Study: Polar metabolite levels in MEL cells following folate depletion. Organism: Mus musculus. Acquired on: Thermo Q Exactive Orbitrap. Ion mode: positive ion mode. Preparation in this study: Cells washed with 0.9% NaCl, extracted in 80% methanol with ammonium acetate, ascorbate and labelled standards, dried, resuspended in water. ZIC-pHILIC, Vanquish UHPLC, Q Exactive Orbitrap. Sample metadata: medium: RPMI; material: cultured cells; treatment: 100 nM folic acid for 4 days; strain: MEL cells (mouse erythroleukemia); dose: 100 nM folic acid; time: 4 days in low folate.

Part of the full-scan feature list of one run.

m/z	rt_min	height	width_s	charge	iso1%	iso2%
523.199	8.91	3.7e6	8	1	22	-
283.109	8.91	3.3e6	15	-	-	-
261.604	8.91	3.1e6	11	-	-	-
281.095	8.91	1.7e6	15	-	-	-
458.122	8.91	1.6e6	9	-	-	-
526.198	8.91	1.5e6	9	2	73	-
397.646	8.91	1.4e6	6	2	53	-
98.984	8.91	1.1e6	9	-	-	-
666.131	8.91	1.1e6	18	-	-	-
522.202	8.91	1.0e6	7	-	-	-
304.586	8.91	8.1e5	8	-	-	-
362.083	8.93	2.5e7	15	1	11	3
515.213	8.93	2.3e7	9	1	21	4
284.106	8.93	1.4e7	15	1	8	-
361.087	8.93	7.0e6	15	-	-	-
537.195	8.93	4.9e6	9	-	-	-
258.098	8.95	1.0e7	15	-	-	-
397.153	8.95	2.2e6	12	1	16	-
258.132	8.95	2.0e6	12	-	-	-
768.121	8.95	1.1e6	18	1	31	-
280.092	8.98	1.6e7	16	-	-	-
538.198	8.98	8.8e5	10	1	49	-
258.136	9.00	1.2e6	16	-	-	-
132.065	9.02	1.8e8	14	-	-	-
90.055	9.02	6.8e7	16	1	3	-
86.060	9.02	6.7e6	14	1	5	-
114.055	9.02	3.2e6	18	-	-	-
134.070	9.02	1.2e6	16	-	-	-
258.079	9.02	1.1e6	16	-	-	-
258.243	9.02	8.9e5	9	-	-	-
146.165	9.06	3.1e6	27	-	-	-
94.062	9.06	1.6e6	11	-	-	-
696.142	9.06	1.1e6	39	-	-	-
386.168	9.06	8.9e5	10	-	-	-
90.055	9.10	5.9e7	9	1	4	-
129.066	9.10	1.9e7	14	1	6	-
133.069	9.10	8.6e6	20	1	3	-
217.129	9.10	3.7e6	16	1	9	-
230.096	9.10	8.1e5	14	-	-	-
123.055	9.13	1.3e6	7	-	-	-
348.070	9.17	1.0e7	11	1	10	2
376.128	9.17	1.3e6	11	-	-	-
237.108	9.21	1.0e6	11	-	-	-
332.561	9.25	4.8e6	10	2	21	-
131.053	9.25	2.5e6	7	-	-	-
664.116	9.29	5.6e7	14	1	24	6
146.092	9.29	7.5e6	14	1	5	-
123.055	9.29	6.7e6	14	1	6	-
73.790	9.29	2.0e6	11	-	-	-
686.097	9.29	1.4e6	16	1	29	-
73.789	9.29	1.3e6	14	-	-	-
104.107	9.32	1.8e7	16	1	5	-
131.053	9.32	6.9e6	14	-	-	-
169.058	9.32	2.2e6	11	-	-	-
147.082	9.32	1.9e6	7	-	-	-
348.140	9.32	1.4e6	15	-	-	-
220.081	9.32	1.0e6	11	-	-	-
147.070	9.36	2.6e6	11	-	-	-
147.068	9.36	1.1e6	14	-	-	-
147.028	9.36	1.1e6	9	-	-	-
130.055	9.36	1.1e6	16	-	-	-
130.044	9.36	9.1e5	11	-	-	-
130.050	9.40	1.6e8	16	-	-	-
148.080	9.40	2.4e7	11	1	2	1
84.044	9.40	9.6e6	16	1	5	-
148.073	9.40	3.3e6	16	-	-	-
147.071	9.40	3.1e6	14	-	-	-
149.081	9.40	2.4e6	16	1	9	-
101.071	9.40	2.3e6	16	-	-	-
102.055	9.40	1.0e6	16	-	-	-
377.087	9.40	8.8e5	26	-	-	-
132.054	9.40	8.5e5	14	-	-	-
473.119	9.44	5.3e6	12	1	14	3
378.083	9.44	3.4e6	25	-	-	-
147.083	9.44	1.9e6	9	-	-	-
126.022	9.44	8.3e5	14	-	-	-
420.107	9.46	4.2e6	11	1	14	3
440.133	9.46	2.7e6	13	1	23	-
360.060	9.48	8.7e5	24	-	-	-
155.043	9.51	5.1e6	11	-	-	-
251.069	9.51	3.0e6	11	-	-	-
375.040	9.51	3.0e6	25	-	-	-
493.110	9.51	2.8e6	11	1	21	6
383.039	9.51	2.1e6	18	1	17	3
567.050	9.51	1.7e6	27	-	-	-
133.066	9.51	1.5e6	14	-	-	-
391.018	9.51	1.3e6	27	1	17	-
284.028	9.51	1.0e6	19	-	-	-
133.061	9.55	1.8e8	14	1	5	1
116.034	9.55	1.5e7	14	1	4	-
87.055	9.55	9.9e6	14	1	4	-
134.058	9.55	1.3e6	14	-	-	-
74.024	9.55	1.3e6	14	-	-	-
88.039	9.55	1.2e6	11	-	-	-
177.039	9.59	6.9e7	18	1	7	1
141.018	9.59	1.2e7	20	1	7	-
194.066	9.59	9.7e6	18	1	7	-
129.018	9.59	3.7e6	20	-	-	-
95.013	9.59	1.7e6	23	-	-	-
159.029	9.59	1.2e6	20	-	-	-
